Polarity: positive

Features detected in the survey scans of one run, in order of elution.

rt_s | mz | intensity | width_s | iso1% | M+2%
918 | 660.642 | 1.7e1 | 4 | - | -
918 | 101.968 | 1.2e1 | 10 | - | -
918 | 113.518 | 1.1e1 | 7 | - | -
918 | 645.602 | 9.1e0 | 3 | - | -
918 | 521.476 | 7.1e0 | 4 | - | -
918 | 373.105 | 3.7e1 | 4 | - | -
918 | 618.582 | 2.2e1 | 5 | - | -
918 | 558.505 | 1.1e1 | 7 | - | -
918 | 112.086 | 6.1e0 | 4 | - | -
919 | 223.987 | 3.6e1 | 7 | - | -
919 | 478.434 | 8.1e0 | 4 | - | -
919 | 664.663 | 1.8e1 | 6 | - | -
919 | 595.616 | 1.5e1 | 4 | - | -
919 | 589.566 | 1.2e1 | 6 | - | -
919 | 125.967 | 1.0e1 | 3 | - | -
920 | 552.549 | 3.0e1 | 7 | - | -
920 | 648.642 | 2.3e1 | 5 | - | -
920 | 124.966 | 1.4e1 | 4 | - | -
920 | 585.643 | 1.3e1 | 4 | - | -
920 | 664.520 | 1.1e1 | 4 | - | -
920 | 622.626 | 2.6e1 | 5 | - | -
920 | 158.969 | 1.9e1 | 4 | - | -
920 | 113.968 | 1.0e1 | 5 | - | -
920 | 136.020 | 7.4e0 | 4 | - | -
921 | 553.557 | 2.3e1 | 6 | - | -
921 | 567.561 | 1.6e1 | 6 | - | -
921 | 453.784 | 2.8e1 | 8 | - | -
921 | 117.960 | 2.2e1 | 6 | - | -
921 | 109.519 | 1.0e1 | 4 | - | -
921 | 147.940 | 9.1e0 | 5 | - | -
922 | 715.212 | 1.0e1 | 5 | - | -
922 | 522.507 | 2.9e1 | 4 | - | -
922 | 494.815 | 2.4e1 | 9 | - | -
922 | 662.661 | 1.9e1 | 4 | - | -
922 | 693.628 | 1.3e1 | 4 | - | -
923 | 550.532 | 3.6e1 | 5 | - | -
923 | 576.540 | 2.8e1 | 4 | - | -
923 | 566.570 | 2.7e1 | 8 | - | -
923 | 102.128 | 1.5e1 | 3 | - | -
923 | 241.880 | 1.5e1 | 5 | - | -
923 | 258.912 | 1.2e1 | 6 | - | -
923 | 730.712 | 8.1e0 | 6 | - | -
923 | 607.589 | 1.7e1 | 5 | - | -
923 | 690.691 | 1.5e1 | 4 | - | -
924 | 588.542 | 2.2e1 | 5 | - | -
924 | 572.516 | 2.1e1 | 3 | - | -
924 | 927.245 | 1.5e1 | 3 | - | -
924 | 102.097 | 6.1e0 | 4 | - | -
924 | 590.568 | 2.5e1 | 10 | - | -
924 | 630.594 | 1.5e1 | 3 | - | -
924 | 247.880 | 1.1e1 | 5 | - | -
925 | 552.542 | 3.3e1 | 5 | - | -
925 | 146.982 | 3.2e1 | 15 | - | -
925 | 594.604 | 2.2e1 | 8 | - | -
925 | 608.608 | 3.0e1 | 9 | - | -
925 | 453.797 | 2.7e1 | 7 | - | -
925 | 286.908 | 2.1e1 | 7 | - | -
925 | 551.535 | 1.4e1 | 3 | - | -
925 | 645.608 | 1.2e1 | 5 | - | -
925 | 215.894 | 1.2e1 | 3 | - | -
925 | 557.468 | 7.1e0 | 4 | - | -
926 | 596.616 | 2.8e1 | 4 | - | -
926 | 526.533 | 2.4e1 | 5 | - | -
926 | 660.636 | 2.0e1 | 4 | - | -
926 | 496.493 | 2.0e1 | 4 | - | -
926 | 715.195 | 1.9e1 | 3 | - | -
926 | 167.984 | 1.1e1 | 8 | - | -
926 | 487.359 | 8.9e0 | 3 | - | -
926 | 101.507 | 2.9e1 | 2 | - | -
926 | 576.558 | 2.6e1 | 3 | - | -
926 | 147.943 | 1.2e1 | 6 | - | -
926 | 659.641 | 9.1e0 | 6 | - | -
927 | 554.567 | 2.3e1 | 5 | - | -
927 | 114.016 | 2.0e1 | 17 | - | -
927 | 592.594 | 2.7e1 | 7 | - | -
927 | 103.960 | 1.8e1 | 8 | - | -
927 | 560.513 | 1.6e1 | 5 | - | -
927 | 586.535 | 1.5e1 | 7 | - | -
927 | 514.532 | 1.1e1 | 8 | - | -
928 | 538.531 | 3.4e1 | 8 | - | -
928 | 548.518 | 2.9e1 | 9 | - | -
928 | 620.606 | 2.8e1 | 8 | - | -
928 | 579.566 | 1.7e1 | 5 | - | -
929 | 566.563 | 3.5e1 | 19 | - | -
929 | 138.979 | 2.4e1 | 9 | - | -
929 | 630.591 | 2.1e1 | 6 | - | -
929 | 313.904 | 1.4e1 | 3 | - | -
929 | 136.023 | 1.2e1 | 4 | - | -
929 | 643.602 | 1.1e1 | 5 | - | -
929 | 564.545 | 3.3e1 | 3 | 58 | -
929 | 622.627 | 2.9e1 | 6 | - | -
929 | 606.597 | 2.7e1 | 6 | - | -
929 | 522.498 | 2.5e1 | 7 | - | -
929 | 684.626 | 9.1e0 | 5 | - | -
929 | 726.663 | 8.1e0 | 4 | - | -
929 | 246.888 | 7.1e0 | 6 | - | -
929 | 585.620 | 6.1e0 | 6 | - | -
930 | 539.545 | 1.8e1 | 6 | - | -
930 | 102.126 | 1.8e1 | 5 | - | -
930 | 676.680 | 1.5e1 | 7 | - | -
930 | 928.259 | 1.2e1 | 15 | - | -
930 | 550.534 | 3.4e1 | 4 | - | -
930 | 589.541 | 1.6e1 | 5 | - | -
930 | 649.640 | 1.6e1 | 7 | - | -
930 | 113.966 | 1.2e1 | 7 | - | -
930 | 314.272 | 5.1e0 | 5 | - | -
931 | 480.453 | 1.5e1 | 3 | - | -
931 | 549.531 | 1.3e1 | 5 | - | -
931 | 273.171 | 1.2e1 | 4 | - | -
931 | 594.593 | 3.0e1 | 7 | - | -
931 | 647.632 | 1.6e1 | 9 | - | -
931 | 100.963 | 1.5e1 | 8 | - | -
931 | 607.593 | 1.2e1 | 3 | - | -
932 | 538.541 | 2.9e1 | 4 | - | -
932 | 648.648 | 2.7e1 | 9 | - | -
932 | 554.560 | 2.6e1 | 5 | - | -
932 | 608.597 | 2.1e1 | 5 | - | -
932 | 561.512 | 1.0e1 | 5 | - | -
932 | 154.968 | 9.1e0 | 5 | - | -
932 | 693.639 | 7.1e0 | 4 | - | -
932 | 550.539 | 3.3e1 | 3 | - | -
932 | 548.529 | 3.0e1 | 5 | - | -
932 | 590.563 | 2.9e1 | 5 | - | -
932 | 149.026 | 9.1e0 | 5 | - | -
932 | 619.440 | 6.1e0 | 4 | - | -
933 | 604.585 | 3.1e1 | 4 | - | -
933 | 541.555 | 1.5e1 | 6 | - | -
933 | 391.295 | 8.4e0 | 7 | - | -
933 | 145.960 | 3.7e1 | 12 | - | -
933 | 596.614 | 3.0e1 | 3 | - | -
933 | 610.625 | 2.4e1 | 9 | - | -
933 | 535.504 | 1.9e1 | 6 | - | -
934 | 634.621 | 3.3e1 | 8 | - | -
934 | 586.531 | 1.4e1 | 5 | - | -
934 | 518.468 | 1.2e1 | 8 | - | -
934 | 585.523 | 1.1e1 | 3 | - | -
934 | 171.149 | 8.3e0 | 7 | - | -
934 | 149.931 | 7.1e0 | 7 | - | -
934 | 508.487 | 2.5e1 | 4 | - | -
934 | 534.499 | 2.5e1 | 10 | - | -
934 | 480.450 | 1.3e1 | 5 | - | -
934 | 557.479 | 6.1e0 | 4 | - | -
935 | 565.550 | 2.1e1 | 3 | - | -
935 | 652.657 | 1.8e1 | 7 | - | -
935 | 496.484 | 1.7e1 | 5 | - | -
935 | 664.659 | 1.7e1 | 5 | - | -
935 | 443.335 | 1.2e1 | 2 | - | -
935 | 157.087 | 1.0e1 | 7 | - | -
935 | 721.676 | 9.0e0 | 4 | - | -
935 | 284.918 | 3.5e1 | 4 | - | -
935 | 562.520 | 3.4e1 | 4 | - | -
935 | 622.639 | 3.2e1 | 5 | - | -
935 | 146.983 | 2.8e1 | 8 | - | -
935 | 596.605 | 2.5e1 | 5 | - | -
935 | 520.490 | 2.4e1 | 14 | - | -
935 | 644.601 | 1.7e1 | 7 | - | -
936 | 588.549 | 3.2e1 | 9 | - | -
936 | 482.458 | 1.9e1 | 4 | - | -
936 | 521.495 | 1.4e1 | 10 | - | -
936 | 679.698 | 1.2e1 | 6 | - | -
936 | 506.481 | 1.1e1 | 4 | - | -
936 | 637.300 | 8.5e0 | 6 | - | -
936 | 546.520 | 1.5e1 | 6 | - | -
936 | 110.019 | 1.4e1 | 6 | - | -
936 | 720.727 | 1.4e1 | 5 | - | -
936 | 665.583 | 6.9e0 | 4 | - | -
937 | 523.513 | 1.5e1 | 3 | - | -
937 | 511.499 | 1.4e1 | 4 | - | -
937 | 713.666 | 7.1e0 | 5 | - | -
937 | 636.640 | 3.3e1 | 13 | - | -
937 | 522.497 | 3.2e1 | 4 | - | -
937 | 650.656 | 2.9e1 | 4 | - | -
937 | 537.518 | 2.3e1 | 5 | - | -
937 | 672.638 | 1.6e1 | 3 | - | -
937 | 103.957 | 1.4e1 | 6 | - | -
938 | 688.675 | 1.6e1 | 4 | - | -
938 | 124.967 | 5.1e0 | 5 | - | -
938 | 540.557 | 2.6e1 | 4 | - | -
938 | 662.647 | 2.2e1 | 4 | - | -
938 | 607.587 | 1.8e1 | 4 | - | -
938 | 567.569 | 1.7e1 | 5 | - | -
938 | 532.483 | 1.7e1 | 8 | - | -
938 | 661.652 | 1.4e1 | 13 | - | -
939 | 562.534 | 3.1e1 | 5 | - | -
939 | 579.577 | 2.0e1 | 5 | - | -
939 | 313.257 | 9.1e0 | 6 | - | -
939 | 648.632 | 3.3e1 | 6 | - | -
939 | 521.479 | 1.4e1 | 6 | - | -
939 | 341.913 | 7.1e0 | 5 | - | -
940 | 580.580 | 3.6e1 | 8 | - | -
940 | 576.558 | 3.4e1 | 6 | - | -
940 | 676.691 | 2.1e1 | 6 | - | -
940 | 496.477 | 1.9e1 | 4 | - | -
940 | 927.213 | 1.5e1 | 4 | - | -
940 | 645.597 | 1.3e1 | 6 | - | -
940 | 100.951 | 1.1e1 | 5 | - | -
940 | 145.956 | 3.2e1 | 19 | - | -
940 | 385.345 | 1.8e1 | 3 | - | -
940 | 138.979 | 1.7e1 | 11 | - | -
940 | 575.519 | 1.5e1 | 4 | - | -
940 | 215.133 | 9.1e0 | 5 | - | -
941 | 606.602 | 3.3e1 | 10 | - | -
941 | 146.980 | 2.8e1 | 7 | - | -
941 | 623.621 | 2.1e1 | 6 | - | -
941 | 244.892 | 1.6e1 | 6 | - | -
941 | 581.572 | 1.6e1 | 6 | - | -
941 | 604.583 | 3.4e1 | 5 | - | -
941 | 620.610 | 3.1e1 | 6 | - | -
941 | 596.619 | 2.5e1 | 3 | - | -
941 | 603.562 | 1.7e1 | 4 | - | -
942 | 674.656 | 2.3e1 | 4 | - | -
942 | 715.184 | 2.2e1 | 5 | - | -
942 | 595.584 | 1.6e1 | 4 | - | -
942 | 100.970 | 1.1e1 | 4 | - | -
942 | 105.958 | 1.1e1 | 2 | - | -
942 | 554.562 | 3.2e1 | 4 | - | -
942 | 764.436 | 2.1e1 | 4 | - | -
942 | 165.992 | 2.1e1 | 5 | - | -
942 | 537.513 | 1.9e1 | 5 | - | -
942 | 615.553 | 1.8e1 | 5 | - | -
942 | 673.643 | 1.4e1 | 4 | - | -
942 | 525.531 | 1.2e1 | 4 | - | -
942 | 466.437 | 8.1e0 | 4 | - | -
943 | 554.574 | 3.4e1 | 4 | - | -
943 | 633.598 | 2.5e1 | 6 | - | -
943 | 482.475 | 1.2e1 | 4 | - | -
943 | 608.613 | 3.3e1 | 4 | - | -
943 | 594.607 | 3.1e1 | 7 | - | -
943 | 540.547 | 3.1e1 | 9 | - | -
943 | 663.661 | 2.0e1 | 5 | - | -
943 | 551.528 | 1.8e1 | 7 | - | -
943 | 643.586 | 1.5e1 | 9 | - | -
944 | 618.589 | 3.1e1 | 5 | - | -
944 | 553.562 | 2.6e1 | 7 | - | -
944 | 786.523 | 2.2e1 | 5 | - | -
944 | 595.607 | 2.1e1 | 8 | - | -
944 | 570.594 | 1.5e1 | 6 | - | -
944 | 682.633 | 1.2e1 | 4 | - | -
944 | 624.647 | 2.3e1 | 4 | - | -
944 | 182.196 | 1.7e1 | 7 | - | -
945 | 580.591 | 3.6e1 | 7 | - | -
945 | 593.583 | 2.1e1 | 7 | - | -
945 | 567.558 | 1.9e1 | 5 | - | -
945 | 110.021 | 1.6e1 | 3 | - | -
945 | 492.457 | 1.0e1 | 4 | - | -
945 | 102.507 | 5.1e0 | 4 | - | -
945 | 581.588 | 2.4e1 | 9 | - | -
945 | 605.578 | 2.1e1 | 7 | - | -
945 | 541.558 | 1.9e1 | 7 | - | -
945 | 647.641 | 1.5e1 | 4 | - | -
945 | 631.607 | 1.3e1 | 4 | - | -
946 | 646.625 | 3.0e1 | 7 | - | -
946 | 565.544 | 2.4e1 | 4 | - | -
946 | 591.563 | 1.9e1 | 7 | - | -
946 | 589.558 | 1.9e1 | 4 | - | -
946 | 691.687 | 1.4e1 | 7 | - | -
946 | 301.154 | 1.2e1 | 7 | - | -
946 | 561.512 | 1.1e1 | 4 | - | -
946 | 113.971 | 8.9e0 | 5 | - | -
946 | 576.542 | 3.2e1 | 4 | - | -
946 | 658.614 | 2.4e1 | 8 | - | -
946 | 700.666 | 1.8e1 | 3 | - | -
946 | 532.490 | 1.6e1 | 5 | - | -
946 | 667.694 | 9.8e0 | 3 | - | -
946 | 173.083 | 6.1e0 | 5 | - | -
947 | 636.645 | 2.9e1 | 5 | - | -
947 | 621.619 | 2.2e1 | 5 | - | -
947 | 567.571 | 2.1e1 | 5 | - | -
947 | 286.898 | 1.7e1 | 7 | - | -
947 | 519.477 | 1.1e1 | 4 | - | -
947 | 548.526 | 2.8e1 | 5 | - | -
947 | 607.598 | 2.6e1 | 4 | - | -
947 | 186.982 | 2.5e1 | 7 | - | -
947 | 619.591 | 2.1e1 | 5 | - | -
947 | 549.526 | 2.1e1 | 6 | - | -
947 | 508.484 | 1.6e1 | 3 | - | -
947 | 506.479 | 1.6e1 | 4 | - | -
948 | 550.530 | 3.3e1 | 3 | - | -
948 | 624.626 | 2.8e1 | 5 | - | -
948 | 581.580 | 2.3e1 | 3 | - | -
948 | 539.534 | 2.0e1 | 4 | - | -
948 | 690.677 | 1.8e1 | 3 | - | -
948 | 468.444 | 1.2e1 | 5 | - | -
948 | 284.915 | 2.6e1 | 5 | - | -
948 | 384.345 | 1.5e1 | 4 | - | -
949 | 618.605 | 3.4e1 | 7 | - | -
949 | 520.480 | 2.7e1 | 3 | - | -
949 | 642.592 | 2.0e1 | 5 | - | -
949 | 102.129 | 1.9e1 | 7 | - | -
949 | 149.936 | 1.0e1 | 7 | - | -
949 | 117.959 | 8.2e0 | 3 | - | -
949 | 598.505 | 8.1e0 | 4 | - | -
949 | 223.993 | 3.0e1 | 20 | - | -
949 | 510.497 | 2.8e1 | 5 | - | -
949 | 534.499 | 2.4e1 | 3 | - | -
949 | 574.541 | 2.3e1 | 6 | - | -
949 | 561.533 | 2.0e1 | 6 | - | -
949 | 927.262 | 1.8e1 | 5 | - | -
949 | 114.018 | 1.3e1 | 3 | - | -
950 | 662.646 | 2.4e1 | 6 | - | -
950 | 142.991 | 1.9e1 | 4 | - | -
950 | 628.588 | 1.9e1 | 5 | - | -
950 | 525.513 | 1.8e1 | 4 | - | -
950 | 557.488 | 7.9e0 | 4 | - | -
950 | 145.957 | 2.3e1 | 6 | - | -
950 | 645.609 | 1.5e1 | 4 | - | -
951 | 636.648 | 3.3e1 | 8 | - | -
951 | 602.560 | 2.6e1 | 6 | - | -
951 | 539.548 | 2.0e1 | 3 | - | -
951 | 704.703 | 1.7e1 | 6 | - | -
951 | 601.554 | 1.6e1 | 9 | - | -
951 | 554.561 | 3.7e1 | 4 | - | -
951 | 632.605 | 3.0e1 | 6 | 63 | -
951 | 631.595 | 2.5e1 | 7 | - | -
951 | 103.956 | 2.2e1 | 7 | - | -
951 | 575.524 | 2.1e1 | 7 | - | -
951 | 115.968 | 1.5e1 | 9 | - | -
951 | 710.670 | 1.3e1 | 5 | - | -
951 | 716.204 | 1.1e1 | 3 | - | -
952 | 607.588 | 2.7e1 | 5 | - | -
952 | 605.580 | 2.5e1 | 7 | - | -
952 | 645.588 | 1.6e1 | 3 | - | -
952 | 527.517 | 9.1e0 | 6 | - | -
952 | 663.452 | 8.7e0 | 4 | - | -
952 | 676.677 | 2.6e1 | 11 | - | -
952 | 569.589 | 2.3e1 | 5 | - | -
952 | 700.658 | 2.0e1 | 6 | - | -
952 | 478.439 | 7.1e0 | 6 | - | -
953 | 638.669 | 3.1e1 | 4 | - | -
953 | 524.520 | 2.9e1 | 9 | - | -
953 | 609.608 | 2.8e1 | 3 | - | -
953 | 245.881 | 2.3e1 | 6 | - | -
953 | 583.592 | 1.6e1 | 3 | - | -
953 | 250.173 | 6.1e0 | 4 | - | -
953 | 618.594 | 3.1e1 | 4 | - | -
953 | 593.576 | 2.6e1 | 7 | - | -
953 | 603.546 | 2.4e1 | 5 | - | -
953 | 623.618 | 2.4e1 | 3 | - | -
953 | 927.244 | 2.4e1 | 5 | - | -
953 | 644.619 | 2.2e1 | 6 | - | -
953 | 928.261 | 2.1e1 | 5 | - | -
953 | 542.568 | 1.6e1 | 7 | - | -
953 | 407.339 | 1.0e1 | 5 | - | -
954 | 286.912 | 2.1e1 | 3 | - | -
954 | 521.485 | 1.3e1 | 5 | - | -
954 | 532.488 | 1.2e1 | 3 | - | -
954 | 530.472 | 8.0e0 | 3 | - | -
954 | 791.219 | 6.1e0 | 3 | - | -
954 | 595.595 | 2.7e1 | 5 | - | -
954 | 186.983 | 2.5e1 | 2 | - | -
954 | 678.679 | 2.4e1 | 4 | - | -
954 | 244.884 | 1.0e1 | 6 | - | -
954 | 813.722 | 8.1e0 | 5 | - | -
955 | 112.517 | 2.8e1 | 18 | - | -
955 | 136.027 | 1.3e1 | 4 | - | -
955 | 736.716 | 9.0e0 | 4 | - | -
955 | 650.661 | 3.4e1 | 5 | - | -
955 | 591.577 | 2.7e1 | 12 | - | -
956 | 546.491 | 1.9e1 | 4 | - | -
956 | 535.507 | 1.6e1 | 4 | - | -
956 | 714.686 | 1.2e1 | 7 | 108 | -
956 | 142.992 | 1.9e1 | 8 | - | -
956 | 441.311 | 1.5e1 | 5 | - | -
957 | 548.511 | 3.4e1 | 8 | - | -
957 | 609.603 | 2.7e1 | 7 | - | -
957 | 103.960 | 2.4e1 | 19 | - | -
957 | 510.506 | 2.4e1 | 8 | - | -
957 | 722.728 | 1.2e1 | 3 | - | -
957 | 698.641 | 8.2e0 | 6 | - | -
957 | 506.477 | 1.5e1 | 10 | - | -
957 | 101.967 | 9.1e0 | 3 | - | -
958 | 523.491 | 1.6e1 | 5 | - | -
958 | 284.920 | 2.2e1 | 5 | - | -
958 | 584.507 | 1.2e1 | 6 | - | -
958 | 668.592 | 1.0e1 | 4 | - | -
959 | 593.592 | 2.2e1 | 4 | - | -
959 | 617.576 | 1.7e1 | 4 | - | -
959 | 582.598 | 3.4e1 | 15 | - | -
959 | 526.525 | 2.8e1 | 3 | - | -
959 | 588.554 | 2.6e1 | 12 | - | -
959 | 574.535 | 2.4e1 | 6 | - | -
959 | 569.592 | 1.8e1 | 6 | - | -
959 | 643.578 | 1.6e1 | 4 | - | -
959 | 149.024 | 1.1e1 | 3 | - | -
959 | 393.311 | 9.7e0 | 5 | - | -
960 | 618.589 | 3.4e1 | 5 | - | -
960 | 540.551 | 3.3e1 | 4 | - | -
960 | 560.510 | 2.2e1 | 4 | - | -
960 | 628.582 | 2.1e1 | 5 | - | -
960 | 141.981 | 3.7e1 | 5 | - | -
960 | 102.128 | 2.8e1 | 13 | - | -
960 | 674.650 | 2.5e1 | 5 | - | -
960 | 312.324 | 2.1e1 | 3 | - | -
960 | 511.506 | 1.3e1 | 4 | - | -
960 | 670.597 | 1.2e1 | 3 | - | -
961 | 704.702 | 1.5e1 | 9 | - | -
961 | 105.953 | 9.1e0 | 5 | - | -
961 | 530.454 | 9.0e0 | 3 | - | -
961 | 100.013 | 2.2e1 | 12 | - | -
961 | 672.642 | 2.1e1 | 12 | - | -
